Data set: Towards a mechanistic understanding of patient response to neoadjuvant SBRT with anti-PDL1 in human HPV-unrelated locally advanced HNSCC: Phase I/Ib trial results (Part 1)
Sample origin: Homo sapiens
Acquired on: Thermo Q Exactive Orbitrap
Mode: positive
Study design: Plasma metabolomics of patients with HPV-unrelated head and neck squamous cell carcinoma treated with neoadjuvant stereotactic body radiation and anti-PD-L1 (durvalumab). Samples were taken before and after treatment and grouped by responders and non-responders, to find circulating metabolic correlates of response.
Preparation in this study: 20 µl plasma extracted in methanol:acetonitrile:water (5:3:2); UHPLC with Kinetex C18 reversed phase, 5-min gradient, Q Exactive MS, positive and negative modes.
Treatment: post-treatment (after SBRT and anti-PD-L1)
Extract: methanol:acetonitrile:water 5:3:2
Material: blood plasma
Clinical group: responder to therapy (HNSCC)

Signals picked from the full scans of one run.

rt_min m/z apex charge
2.48 179.056 6.3e3 -
2.49 154.134 7.8e3 -
2.50 106.040 8.9e3 -
2.50 94.041 8.4e3 -
2.50 171.138 8.9e3 -
2.52 227.104 1.2e4 -
2.53 654.331 6.6e4 -
2.53 637.305 6.4e4 -
2.53 430.389 2.0e4 -
2.53 162.077 1.5e4 -
2.53 189.077 1.4e4 -
2.53 194.140 1.3e4 -
2.53 203.093 1.2e4 -
2.53 465.128 1.1e4 -
2.53 180.113 9.3e3 -
2.53 176.101 8.0e3 -
2.54 324.326 1.7e5 1
2.54 113.060 5.6e4 -
2.54 279.232 1.1e4 -
2.54 726.559 1.1e4 -
2.54 152.045 8.6e3 -
2.54 130.050 2.0e5 -
2.54 141.015 1.5e4 -
2.54 299.079 1.1e4 -
2.54 224.067 1.1e4 -
2.54 118.065 1.1e4 -
2.54 111.045 1.1e4 -
2.54 119.054 1.0e4 -
2.54 97.053 1.0e4 -
2.54 247.096 9.2e3 -
2.54 168.065 9.0e3 -
2.54 595.135 9.0e3 -
2.54 81.018 8.4e3 -
2.54 140.037 8.1e3 -
2.54 94.041 7.7e3 -
2.55 123.056 1.8e5 -
2.55 192.124 1.1e4 -
2.55 170.081 1.0e4 -
2.55 143.045 9.4e3 -
2.55 518.322 9.1e3 -
2.55 157.097 8.8e3 -
2.55 186.131 8.1e3 -
2.56 107.061 8.9e4 -
2.56 428.373 3.5e4 -
2.56 83.040 2.0e4 -
2.56 610.184 1.5e4 -
2.56 121.975 1.4e4 -
2.56 240.232 1.4e4 -
2.56 132.066 1.3e4 -
2.56 86.084 1.3e4 -
2.56 230.103 1.2e4 -
2.56 158.081 1.1e4 -
2.56 127.074 1.1e4 -
2.56 82.042 1.0e4 -
2.56 103.956 9.2e3 -
2.56 200.201 8.6e3 -
2.56 156.102 8.1e3 -
2.56 112.059 7.4e3 -
2.56 343.295 2.4e4 -
2.56 776.605 1.1e4 -
2.57 113.060 4.8e4 -
2.57 85.029 1.3e4 -
2.57 85.061 1.2e4 -
2.57 72.058 1.2e4 -
2.57 115.076 1.1e4 -
2.57 140.035 8.7e3 -
2.57 170.096 8.6e3 -
2.57 197.067 8.5e3 -
2.57 121.040 8.4e3 -
2.58 264.090 2.4e4 -
2.58 118.065 1.4e4 -
2.58 156.065 1.3e4 -
2.58 241.074 1.1e4 -
2.58 595.156 1.0e4 -
2.58 158.964 9.6e3 -
2.58 83.037 9.1e3 -
2.58 114.079 7.7e3 -
2.58 178.072 9.4e3 -
2.59 796.523 1.3e4 -
2.59 70.041 1.0e4 -
2.60 813.682 1.5e4 -
2.60 794.565 9.2e3 -
2.61 768.552 1.0e4 -
2.61 86.072 9.9e3 -
2.61 247.096 9.3e3 -
2.61 140.126 7.8e3 -
2.62 512.415 1.5e4 -
2.62 131.053 1.3e4 -
2.62 180.113 9.0e3 -
2.62 769.556 8.4e3 -
2.62 136.112 8.2e3 -
2.62 154.093 7.4e3 -
2.62 629.195 7.0e3 -
2.62 176.082 6.9e3 -
2.62 80.949 8.7e4 -
2.62 90.977 4.3e4 -
2.62 468.389 1.9e4 -
2.62 96.922 1.3e4 -
2.62 119.082 1.3e4 -
2.62 100.113 1.2e4 -
2.62 227.154 1.1e4 -
2.62 103.087 1.0e4 -
2.62 169.145 9.6e3 -
2.62 154.134 9.1e3 -
2.62 100.027 8.6e3 -
2.63 424.363 1.6e4 -
2.63 111.021 1.2e4 -
2.63 840.521 1.0e4 -
2.63 158.964 7.2e3 -
2.64 102.068 8.9e3 -
2.64 145.985 1.2e4 -
2.64 87.045 7.4e3 -
2.66 145.097 1.5e4 -
2.66 794.604 1.3e4 -
2.66 297.242 1.2e4 -
2.66 130.098 1.1e4 -
2.66 114.043 1.0e4 -
2.66 166.086 9.3e3 -
2.67 189.077 9.7e3 -
2.67 224.067 8.2e3 -
2.67 222.098 8.0e3 -
2.67 229.120 7.5e3 -
2.67 158.056 1.4e4 -
2.67 151.087 8.0e3 -
2.68 104.108 2.6e5 -
2.68 228.232 1.1e4 -
2.68 831.569 1.1e4 -
2.68 170.096 1.1e4 -
2.69 438.379 4.1e4 1
2.69 725.557 2.5e4 -
2.69 766.573 1.4e4 -
2.69 838.509 1.4e4 -
2.69 811.667 1.2e4 -
2.69 394.353 4.3e4 -
2.69 805.555 3.8e4 -
2.69 355.282 3.8e4 -
2.69 350.326 3.6e4 -
2.69 482.405 3.4e4 -
2.69 735.572 3.3e4 -
2.69 443.334 2.8e4 -
2.69 399.308 2.6e4 -
2.69 526.431 2.6e4 -
2.69 768.588 2.2e4 -
2.69 570.457 2.1e4 -
2.69 828.551 2.1e4 -
2.69 333.300 2.0e4 -
2.69 763.594 1.8e4 -
2.69 542.321 1.6e4 -
2.69 796.524 1.6e4 -
2.69 254.248 1.5e4 -
2.69 521.343 1.5e4 -
2.69 377.326 1.5e4 -
2.69 733.557 1.4e4 -
2.69 785.651 1.4e4 -
2.69 834.598 1.3e4 -
2.69 794.565 1.2e4 -
2.69 518.322 1.2e4 -
2.69 369.352 1.1e4 -
2.69 215.104 8.9e3 -
2.69 156.113 8.0e3 -
2.70 111.021 1.1e4 -
2.70 86.037 1.1e4 -
2.70 299.079 8.2e3 -
2.70 669.176 8.1e3 -
2.71 797.586 1.2e4 -
2.71 169.145 1.1e4 -
2.71 497.343 9.9e3 -
2.71 281.165 9.7e3 -
2.71 104.108 2.7e5 -
2.71 89.508 1.1e4 -
2.71 94.041 9.0e3 -
2.72 118.065 9.0e3 -
2.73 554.176 4.1e4 1
2.73 164.093 1.1e4 -
2.73 127.074 1.1e4 -
2.73 234.098 1.1e4 -
2.73 176.101 9.6e3 -
2.73 82.639 4.5e4 -
2.73 83.487 4.2e4 -
2.73 139.158 2.0e4 -
2.73 141.015 1.9e4 -
2.73 281.247 1.6e4 -
2.73 129.102 1.5e4 -
2.73 130.098 1.2e4 -
2.73 70.030 1.2e4 -
2.73 222.099 1.2e4 -
2.73 157.097 1.0e4 -
2.73 121.040 9.5e3 -
2.73 154.093 8.5e3 -
2.74 162.077 1.6e4 -
2.74 204.124 1.4e4 -
2.74 248.059 1.1e4 -
2.74 538.150 9.9e3 -
2.74 156.066 9.3e3 -
2.74 315.093 7.9e3 -
2.75 356.070 1.2e4 -
2.75 179.056 8.8e3 -
2.75 189.101 8.6e3 -
2.75 71.025 8.1e3 -
2.75 114.079 8.0e3 -
2.75 148.051 7.4e3 -
2.75 153.128 7.1e3 -
2.75 69.071 1.6e4 -
2.75 147.079 1.3e4 -
2.75 101.048 1.3e4 -
2.75 86.072 1.1e4 -
2.75 99.069 1.0e4 -
2.75 134.045 9.8e3 -
2.75 112.059 9.6e3 -
2.75 157.080 9.2e3 -
2.75 217.096 8.6e3 -
2.76 125.035 1.2e4 -
2.76 180.113 1.0e4 -
2.76 114.043 1.0e4 -
2.77 224.067 9.1e3 -
2.78 167.931 8.7e3 -
2.79 118.087 1.4e5 -
2.79 146.118 5.3e4 -
2.79 122.097 3.4e4 -
2.79 108.081 2.9e4 -
2.79 112.896 1.8e4 -
2.79 139.123 1.2e4 -
2.79 120.081 6.5e3 -
2.79 269.226 1.1e5 1
2.79 520.340 5.8e4 1
2.79 184.073 5.5e4 -
2.79 496.340 3.6e4 -
2.79 522.356 3.6e4 -
2.79 732.554 3.4e4 1
2.79 217.105 2.0e4 -
2.79 768.552 1.8e4 -
2.79 838.509 1.3e4 -
2.79 794.604 1.2e4 -
2.79 831.569 1.2e4 -
2.80 96.922 1.5e4 -
2.80 173.079 1.2e4 -
2.80 766.573 9.6e3 -
2.80 106.053 7.2e3 -
2.81 82.042 1.4e4 -
2.81 147.079 1.5e4 -
2.81 148.074 1.4e4 -
2.81 123.069 1.3e4 -
2.81 241.120 1.2e4 -
2.81 150.078 1.2e4 -
2.82 240.232 1.1e4 -
2.82 113.091 9.5e3 -
2.82 114.079 8.4e3 -
2.83 86.037 1.3e4 -
2.83 155.118 1.0e4 -
2.83 705.582 1.5e4 -
2.83 115.076 1.2e4 -
2.83 121.975 1.0e4 -
2.83 771.571 1.0e4 -
2.83 726.559 1.0e4 -
2.84 169.145 1.6e4 -
2.84 164.093 1.4e4 -
2.84 119.082 1.4e4 -
2.84 111.021 1.2e4 -
2.84 131.534 1.2e4 -
2.84 228.232 1.2e4 -
2.84 100.087 1.1e4 -
2.84 99.019 1.0e4 -
2.84 248.059 9.2e3 -
2.85 125.084 1.2e4 -
2.85 113.060 3.9e4 -
2.85 85.068 2.6e4 -
2.85 264.090 1.8e4 -
2.85 595.156 1.6e4 -
2.85 269.107 1.3e4 -
2.85 71.025 1.2e4 -
2.85 167.082 1.2e4 -
2.85 231.099 1.1e4 -
2.85 154.134 1.0e4 -
2.85 99.044 8.8e3 -
2.85 465.128 8.8e3 -
2.86 611.167 1.5e4 -
2.86 118.065 1.2e4 -
2.86 168.065 1.2e4 -
2.86 103.956 1.1e4 -
2.87 83.081 2.7e4 -
2.87 239.133 2.2e4 -
2.87 669.175 1.4e4 -
2.87 156.066 1.3e4 -
2.87 241.074 1.3e4 -
2.87 127.062 9.9e3 -
2.87 216.124 1.8e4 -
2.87 811.667 8.8e3 -
2.88 145.097 1.4e4 -
2.88 111.045 1.2e4 -
2.89 104.108 3.9e5 -
2.89 256.263 4.9e4 -
2.89 369.352 2.8e4 -
2.89 268.263 2.5e4 -
2.89 217.105 2.3e4 -
2.89 136.070 1.1e4 -
2.89 763.595 1.0e4 -
2.90 297.242 1.3e4 -
2.90 135.075 1.3e4 -
2.90 110.080 1.2e4 -
2.90 164.118 1.0e4 -
2.90 194.104 9.0e3 -
2.90 768.553 9.0e3 -
2.90 178.072 1.2e4 -
2.90 813.682 1.1e4 -
2.90 109.102 9.6e3 -
2.90 391.284 9.0e3 -
2.91 208.083 1.2e4 -
2.92 282.279 4.3e4 -
2.92 124.076 8.3e3 -
2.92 244.119 8.1e3 -
2.93 196.119 1.6e4 -
2.93 99.069 1.2e4 -
2.93 72.058 1.2e4 -
2.93 131.534 1.0e4 -
2.93 164.069 1.0e4 -
2.94 123.079 5.6e4 -
2.94 113.060 4.2e4 -
2.94 374.099 1.2e4 -
2.94 106.053 1.1e4 -
2.94 112.087 1.6e5 -
2.94 83.486 3.7e4 -
2.94 139.158 1.7e4 -
2.94 86.037 1.3e4 -
2.94 85.062 1.1e4 -
2.96 112.064 1.2e5 -
2.97 130.050 1.9e5 -
2.97 830.565 1.2e4 -
2.97 91.051 1.1e4 -
2.97 102.068 1.1e4 -
2.97 254.248 1.0e4 -
2.98 522.355 2.0e4 -
2.98 230.104 1.8e4 -
2.98 217.096 1.5e4 -
2.98 595.156 1.4e4 -
2.98 89.508 1.4e4 -
2.98 259.130 1.3e4 -
2.98 146.081 1.3e4 -
2.98 99.044 1.1e4 -
2.98 113.060 4.3e4 -
2.98 86.037 1.9e4 -
2.98 170.096 1.8e4 -
2.98 107.048 1.5e4 -
2.98 133.076 1.4e4 -
2.98 150.086 1.3e4 -
2.98 595.136 1.2e4 -
2.98 109.102 1.2e4 -
2.98 135.055 1.1e4 -
2.98 156.066 1.1e4 -
2.98 201.101 1.1e4 -
2.98 99.045 1.1e4 -
2.98 132.066 1.0e4 -
2.99 264.090 1.9e4 -
2.99 122.035 1.5e4 -
2.99 149.090 1.5e4 -
2.99 111.021 1.4e4 -
2.99 115.076 1.3e4 -
2.99 236.114 1.3e4 -
2.99 114.079 1.2e4 -
2.99 151.087 1.1e4 -
2.99 175.061 1.1e4 -
2.99 408.308 2.7e4 -
2.99 178.097 1.8e4 -
2.99 142.050 1.5e4 -
2.99 92.038 1.4e4 -
2.99 154.093 1.3e4 -
2.99 221.103 1.1e4 -
2.99 81.054 1.1e4 -
2.99 157.080 9.9e3 -
3.00 226.180 9.4e4 -
3.00 209.154 3.8e4 -
3.00 97.053 2.7e4 -
3.00 198.185 2.3e4 -
3.00 191.143 2.1e4 -
3.00 150.077 1.5e4 -
3.00 90.092 1.3e4 -
3.01 119.046 1.2e4 -
3.03 783.572 1.6e5 -
3.03 781.555 8.6e4 -
3.03 369.351 6.0e4 1
3.03 830.564 1.7e4 -
3.03 180.124 1.5e4 -
3.03 206.140 1.3e4 -
3.03 99.069 1.3e4 -
3.03 227.154 1.3e4 -
3.03 145.986 1.1e4 -
3.03 104.108 2.9e5 -
3.03 322.078 1.8e4 -
3.03 828.549 1.7e4 -
3.04 75.032 1.3e4 -
3.04 297.242 1.3e4 -
3.04 110.080 1.3e4 -
3.05 536.165 3.6e4 -
3.05 83.487 3.3e4 -
3.05 757.555 1.5e4 -
3.05 131.534 1.4e4 -
3.05 123.069 1.4e4 -
3.05 268.264 1.2e4 -
3.06 228.196 7.6e4 -
3.06 244.191 4.5e4 -
3.06 113.060 4.2e4 -
